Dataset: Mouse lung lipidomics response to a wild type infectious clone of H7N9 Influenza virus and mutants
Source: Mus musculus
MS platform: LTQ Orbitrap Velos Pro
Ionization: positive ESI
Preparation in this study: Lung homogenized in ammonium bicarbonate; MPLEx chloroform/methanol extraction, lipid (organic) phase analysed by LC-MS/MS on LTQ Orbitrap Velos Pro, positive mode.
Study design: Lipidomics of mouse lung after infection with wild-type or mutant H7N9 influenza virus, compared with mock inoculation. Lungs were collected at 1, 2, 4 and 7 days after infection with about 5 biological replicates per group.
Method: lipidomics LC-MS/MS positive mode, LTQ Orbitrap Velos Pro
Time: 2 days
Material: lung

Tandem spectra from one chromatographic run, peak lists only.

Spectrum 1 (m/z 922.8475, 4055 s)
strong (>30%): 575.534 577.586 603.584 605.612 640.559 837.760
medium (5-30%): 578.563 579.651 594.608 595.675 620.594 621.594 624.612 638.592 639.545 641.616 642.557 859.898 904.816
weak (<5%): 321.310 593.650 599.595 619.580 623.648 637.628 644.692 666.643 864.822

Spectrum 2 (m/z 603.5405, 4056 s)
strong (>30%): 265.210 339.274 529.605 585.613
medium (5-30%): 135.031 149.171 151.117 163.111 245.239 247.190 263.195 266.089 267.244 319.234 321.344 323.266 333.172 337.278 341.282 511.556 547.602 567.628 586.660
weak (<5%): 165.154 177.132 543.540 546.602 584.669

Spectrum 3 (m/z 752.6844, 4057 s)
strong (>30%): 453.476 479.485 577.571
medium (5-30%): 480.139 481.488 549.591 563.625 578.364 735.731
weak (<5%): 392.371 493.516 507.535

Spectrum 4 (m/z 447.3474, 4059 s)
strong (>30%): 141.049 289.068 307.142
medium (5-30%): 85.065 99.068 148.954
weak (<5%): 431.021

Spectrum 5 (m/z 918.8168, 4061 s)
strong (>30%): 603.578 617.549 619.582 901.877
medium (5-30%): 571.600 577.634 589.599 591.592 599.639 621.642 623.544 873.799 883.867 900.818
weak (<5%): 572.547 573.649 575.489 597.547 605.695 618.642 620.315 855.882

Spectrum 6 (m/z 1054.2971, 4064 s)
strong (>30%): 149.045 221.084 225.043 239.095 281.051 285.010 299.062 341.018 355.070 356.071 359.029
medium (5-30%): 150.043 167.055 222.084 226.043 240.096 282.052 286.009 300.063 342.020 344.977 345.975 360.029 400.984 415.037 416.037 429.093 430.090

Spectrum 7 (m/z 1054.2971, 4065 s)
strong (>30%): 149.045 221.085 225.043 239.095 281.052 285.010 299.062 341.019 355.071 359.029
medium (5-30%): 167.056 266.999 326.966 344.977 400.985 415.038 418.996 429.090
weak (<5%): 147.066 207.033 295.104 475.005

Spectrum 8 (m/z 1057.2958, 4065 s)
strong (>30%): 149.045 221.084 222.085 225.043 239.095 281.051 282.052 285.010 299.062 300.063 301.059 355.071 356.071 357.069 359.029 360.029
medium (5-30%): 167.056 223.081 226.043 283.050 286.009 287.008 341.018 342.017 358.069 361.029 415.037 416.038

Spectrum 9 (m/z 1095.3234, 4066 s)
strong (>30%): 1078.017 1079.121
medium (5-30%): 278.193 458.286 485.444 527.680 539.524 589.214 629.782 642.596 645.677 652.681 837.662 851.793 867.876 879.878 928.180 933.876 936.608 947.772 965.937 978.219 1022.233 1034.457 1035.961 1038.248 1050.376 1067.143

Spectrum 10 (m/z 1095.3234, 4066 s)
strong (>30%): 1036.109 1077.182 1078.026
medium (5-30%): 494.548 500.571 618.341 689.673 716.585 723.405 807.042 807.648 871.557 888.708 920.892 935.940 952.142 962.899 964.163 978.567 982.099 1007.254 1033.189 1035.412 1037.878 1048.204 1051.707 1060.153 1076.473

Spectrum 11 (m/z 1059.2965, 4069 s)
strong (>30%): 149.045 221.085 222.085 223.081 225.044 239.095 281.052 283.049 285.009 299.062 300.063 301.059 355.071 356.072 357.068 358.069 359.033 360.030 361.027
medium (5-30%): 151.042 226.044 227.039 282.053 287.007 302.060 343.017 362.027 417.035

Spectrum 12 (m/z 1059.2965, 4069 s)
strong (>30%): 281.026 282.024 283.011 355.054 356.040 357.040 358.029 431.100 432.062 505.117 506.091 1059.284
medium (5-30%): 266.977 268.939 284.099 341.005 341.971 342.973 343.985 359.009 429.075 430.076 433.149 503.129 504.113 507.101 508.186 1042.291

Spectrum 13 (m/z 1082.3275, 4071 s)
strong (>30%): 281.021 356.229 429.145 503.193 504.387 536.536 617.303 889.901 983.382 984.181 994.935 1005.167 1021.090 1023.142 1023.982 1027.746 1037.567 1039.910 1047.254 1051.827 1064.865 1066.048
medium (5-30%): 303.193 330.239 408.372 591.489 967.568 1038.479

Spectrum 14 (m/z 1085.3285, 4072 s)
strong (>30%): 837.784 1067.123 1068.203
medium (5-30%): 355.107 356.965 358.107 429.012 430.198 474.083 507.652 606.068 640.823 834.776 838.644 842.177 893.854 898.691 941.209 942.834 986.117 999.612 1019.971 1021.884 1025.054 1039.533 1040.273 1048.993 1050.044

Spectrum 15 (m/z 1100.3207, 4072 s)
strong (>30%): 695.543 818.964 895.974 1040.253 1082.255 1083.059
medium (5-30%): 266.966 341.065 356.087 429.273 507.352 547.808 610.816 649.456 661.303 772.938 826.878 910.895 1006.217 1009.830 1025.949 1041.066 1045.820 1047.074 1057.654 1064.168 1065.555 1084.072

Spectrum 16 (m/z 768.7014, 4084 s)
strong (>30%): 494.504 495.475 496.491 497.484 522.495 523.496 550.550 551.528 579.569
medium (5-30%): 467.459 468.467 469.461 493.489 521.538 524.528 525.502 549.579 577.559 578.592 627.583 750.777 751.732

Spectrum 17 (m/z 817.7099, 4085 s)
strong (>30%): 184.000 800.714
medium (5-30%): 185.000 495.455 496.476 544.480 549.505 550.531 572.456 575.601 576.526 798.738 799.743
weak (<5%): 186.008 287.190 523.501 524.515 543.478 571.572 578.576 600.508 604.557 782.748

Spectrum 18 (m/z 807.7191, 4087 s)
strong (>30%): 184.073
medium (5-30%): 185.077 210.112 624.565
weak (<5%): 95.085 109.101 121.101 125.000 196.099

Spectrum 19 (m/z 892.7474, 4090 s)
strong (>30%): 547.539 619.575 875.787
medium (5-30%): 311.243 549.572 571.521 573.541 575.559 577.604 591.558 593.578 595.515 601.589 605.602 621.578 647.558 857.828
weak (<5%): 493.456 623.614

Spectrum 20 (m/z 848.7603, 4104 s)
strong (>30%): 569.479 575.515 576.533 577.556 595.496 831.790 848.750
medium (5-30%): 547.577 548.554 549.486 550.614 551.592 573.516 574.594 591.517 603.597 604.605 623.645 789.767 813.798 830.802
weak (<5%): 546.456 592.506 593.683 597.578 598.633 620.406 707.649

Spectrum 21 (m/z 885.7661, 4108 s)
strong (>30%): 867.787 868.775
medium (5-30%): 585.559 586.522 587.593 588.631 600.662 601.619 602.687 603.598 629.601 850.877 869.982
weak (<5%): 538.647 566.536 574.534 579.675 589.647 599.599 604.679 631.640 737.774 798.899 825.410 826.928 827.987 841.447 850.024

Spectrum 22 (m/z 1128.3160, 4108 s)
strong (>30%): 149.045 221.085 225.043 239.095 281.052 285.010 299.062 341.018 344.977 355.070 359.029
medium (5-30%): 167.056 209.012 222.085 226.043 240.095 266.999 282.052 286.010 300.063 324.987 342.019 356.071 360.030 400.985 401.985 415.037 418.996

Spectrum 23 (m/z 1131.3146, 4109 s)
strong (>30%): 149.045 221.084 222.084 225.043 239.095 281.051 285.010 299.062 300.062 341.017 355.071 356.072 357.068 359.028 360.029
medium (5-30%): 150.044 167.056 223.082 226.043 240.095 282.052 283.048 286.009 301.060 342.018 343.016 361.026 415.035

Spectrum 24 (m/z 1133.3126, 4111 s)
strong (>30%): 149.045 221.084 223.081 225.043 227.040 239.095 281.052 285.010 287.007 299.062 300.063 301.059 359.030 361.026
medium (5-30%): 151.042 167.055 222.085 226.044 282.053 283.049 286.010 341.018 343.016 346.974 355.068 357.069 360.031 362.028

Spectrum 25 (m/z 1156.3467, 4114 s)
strong (>30%): 355.153 356.074 429.028 800.220 848.839 913.170 926.056 930.028 989.711 1022.939 1096.627 1139.168
medium (5-30%): 267.052 281.147 299.249 414.944 458.408 553.487 575.788 797.622 882.749 905.854 969.087 1005.157 1053.355 1110.414 1119.197 1141.720

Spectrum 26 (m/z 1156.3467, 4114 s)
strong (>30%): 355.055 429.008 1068.020 1094.750 1096.188 1120.281 1120.996 1138.134 1139.233
medium (5-30%): 503.103 548.099 561.536 709.362 740.605 803.029 817.768 874.060 938.060 988.913 1011.200 1026.038 1052.148 1090.773 1092.978 1104.704 1111.554 1112.247 1141.105

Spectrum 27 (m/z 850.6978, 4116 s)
strong (>30%): 569.565 570.544 595.581 596.558 621.587 622.583
medium (5-30%): 547.619 548.578 567.573 568.603 571.581 573.595 593.596 623.595 624.574
weak (<5%): 572.591 574.623 594.593 599.605 600.619

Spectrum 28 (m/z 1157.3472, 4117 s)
strong (>30%): 325.076 341.078 354.963 356.285 431.115 473.259 525.363 576.668 605.799 662.356 867.965 885.971 892.878 901.561 929.962 950.041 994.196 1034.280 1041.635 1096.152 1099.155 1101.427 1106.102 1123.446 1124.299 1129.814 1142.132 1143.764

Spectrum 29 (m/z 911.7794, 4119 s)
strong (>30%): 892.977 893.951 894.815
medium (5-30%): 345.101 549.744 574.629 577.645 583.505 584.642 605.603 609.490 610.574 613.568 615.676 627.552 629.577 631.642 637.590 638.650 655.543 657.533 669.613 767.765 837.771 848.633 851.940 864.682 876.842

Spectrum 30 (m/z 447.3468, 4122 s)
strong (>30%): 141.037 289.079
medium (5-30%): 85.095 99.079 149.012 307.175
weak (<5%): 289.781 431.097

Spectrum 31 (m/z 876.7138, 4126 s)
strong (>30%): 595.597 596.572 621.587 622.559
medium (5-30%): 573.620 593.579 594.635 597.578 598.571 599.595 619.586 620.604 623.566
weak (<5%): 574.618

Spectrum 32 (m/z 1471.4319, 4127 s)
strong (>30%): 873.618 1423.590
medium (5-30%): 555.929 573.742 599.627 847.786 871.757 895.800 897.471 899.389 1095.651 1215.804 1235.002 1255.012 1312.172 1384.333 1412.173 1422.615
weak (<5%): 878.790 978.493

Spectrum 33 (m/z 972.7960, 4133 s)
strong (>30%): 626.561 627.559 955.799
medium (5-30%): 339.249 599.526 624.522 625.559 649.539 650.559 651.525 675.564 937.756
weak (<5%): 337.282 340.241 623.525 672.575 673.582 699.621 954.799

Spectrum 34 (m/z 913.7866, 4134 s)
strong (>30%): 896.827
medium (5-30%): 597.571 599.550 600.542 602.607 614.519 615.626 616.557 853.702 878.831 896.075
weak (<5%): 601.621 613.605 618.656 633.592 878.161 894.931

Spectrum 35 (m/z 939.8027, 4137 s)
strong (>30%): 939.797
medium (5-30%): 657.619 659.557 879.779 921.913 922.798
weak (<5%): 550.593 575.731 599.696 609.539 611.408 623.609 624.568 641.534 643.635 655.377 660.548 669.639 671.554 683.722 837.941 865.795 869.857 877.639 894.729 896.071 904.354 907.857

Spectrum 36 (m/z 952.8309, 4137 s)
strong (>30%): 952.825
medium (5-30%): 623.538 624.604 669.601 670.584 672.605
weak (<5%): 331.272 332.282 333.339 351.300 387.299 575.615 591.666 601.599 602.585 603.560 604.659 621.666 622.606 647.625 648.602 668.664 671.599 674.673 696.648 892.767 934.974 935.941

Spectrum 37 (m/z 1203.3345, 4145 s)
strong (>30%): 149.045 221.084 225.043 239.095 281.051 285.010 299.062 341.018 355.070 356.071 359.029 360.029
medium (5-30%): 167.056 209.010 222.085 226.043 240.095 282.052 286.010 300.062 342.019 344.976 400.985 401.987 415.037 416.040 429.087 430.091

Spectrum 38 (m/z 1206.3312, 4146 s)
strong (>30%): 281.043 340.997 343.001 355.013 356.030 357.049 429.030 430.088 431.061 504.119 505.107 1189.246
medium (5-30%): 250.919 267.048 282.069 283.012 324.993 326.976 328.970 342.040 358.086 432.047 433.168 503.231 506.159 507.110 1172.261 1173.241

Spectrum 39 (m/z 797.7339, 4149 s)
strong (>30%): 522.508 523.523 524.523 525.515 526.497 550.603 551.561 552.548
medium (5-30%): 496.479 497.481 498.500 521.555 549.572 553.510 578.550 579.590 580.586 779.860 780.768
weak (<5%): 495.482 554.642 738.712

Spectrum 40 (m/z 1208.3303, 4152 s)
strong (>30%): 281.052 282.078 283.039 343.019 355.106 356.072 357.086 358.038 429.184 430.179 431.096 432.071 433.159 505.138 1191.197 1208.348
medium (5-30%): 266.984 284.079 327.042 341.062 341.981 345.057 359.021 503.246 504.167 506.291 507.250 1175.438

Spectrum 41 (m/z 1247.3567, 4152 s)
strong (>30%): 267.156 599.383 795.455 826.845 837.032 1229.289 1230.241 1247.362
medium (5-30%): 564.111 800.436 1101.063 1129.903

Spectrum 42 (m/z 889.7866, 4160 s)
strong (>30%): 854.856 872.784
medium (5-30%): 547.520 550.553 574.560 575.594 576.651 587.501 589.626 590.596 591.722 592.577 601.627 602.591 607.519 609.557 610.499 616.760 617.814 618.623 621.516 622.539 623.647 661.672 829.709 830.693 871.040 871.864

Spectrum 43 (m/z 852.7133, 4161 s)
strong (>30%): 569.559 571.563 572.563 595.577 596.556 597.561 598.552 623.586
medium (5-30%): 549.599 570.555 573.574 575.603 576.567 624.569
weak (<5%): 547.569 550.653 574.589 601.623

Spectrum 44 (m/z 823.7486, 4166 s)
strong (>30%): 524.567 525.561 526.544 548.581 549.551 550.546 551.571 552.537 576.582 577.566 578.565 806.766
medium (5-30%): 522.564 523.561 547.559 575.555 579.573 606.602
weak (<5%): 264.211 521.557 580.634 605.625 788.836 805.882

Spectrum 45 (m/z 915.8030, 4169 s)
strong (>30%): 898.886 915.808
medium (5-30%): 573.628 575.547 576.631 600.653 601.636 602.583 615.582 616.522 617.648 618.658 635.630 855.854 856.983 881.000 897.106 897.984
weak (<5%): 509.486 599.604 603.811 604.685 613.638 659.581 841.952 854.041 870.863 872.645

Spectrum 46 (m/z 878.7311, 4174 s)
strong (>30%): 595.629 597.602 598.580 621.617 623.591
medium (5-30%): 575.615 596.635 599.590 622.609 624.596
weak (<5%): 576.612 600.624 601.620

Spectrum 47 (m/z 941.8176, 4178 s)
strong (>30%): 602.659 881.714 882.858 923.993 924.966
medium (5-30%): 363.244 573.432 575.579 576.643 578.655 581.408 601.802 604.728 612.689 640.546 643.515 657.795 659.702 661.677 663.852 685.557 687.609 835.629 885.173 896.776 906.779 908.050 922.767

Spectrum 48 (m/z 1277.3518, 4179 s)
strong (>30%): 281.157 341.116 355.055 356.133 429.078 430.161 431.163 503.184
medium (5-30%): 267.065 282.046 283.200 325.030 325.930 327.092 342.071 343.109 357.103 369.076 415.079 504.194 505.178 577.117 578.236 579.141 1244.148 1245.242 1261.309
weak (<5%): 416.189

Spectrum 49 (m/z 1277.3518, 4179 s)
strong (>30%): 281.092 341.088 355.096 356.042 429.102 430.091 503.202 504.211
medium (5-30%): 282.203 325.004 327.017 342.079 577.205 1022.268 1243.569 1244.296 1260.474
weak (<5%): 295.161 326.053 369.111 415.183 725.366 799.969

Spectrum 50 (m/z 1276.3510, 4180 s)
strong (>30%): 280.993 340.989 355.056 429.092 503.098
medium (5-30%): 267.020 325.037 327.023 415.081 577.094 1242.649 1243.401 1259.372
weak (<5%): 265.062 295.042 369.187 1021.222

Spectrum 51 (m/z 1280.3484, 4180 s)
strong (>30%): 281.087 341.015 342.046 343.034 355.022 356.029 357.032 429.091 430.187 431.214 503.152 504.240 505.107 506.121 1247.196
medium (5-30%): 266.993 268.104 282.091 282.999 325.021 326.008 326.956 358.121 417.131 432.102 433.092 578.204 1263.316
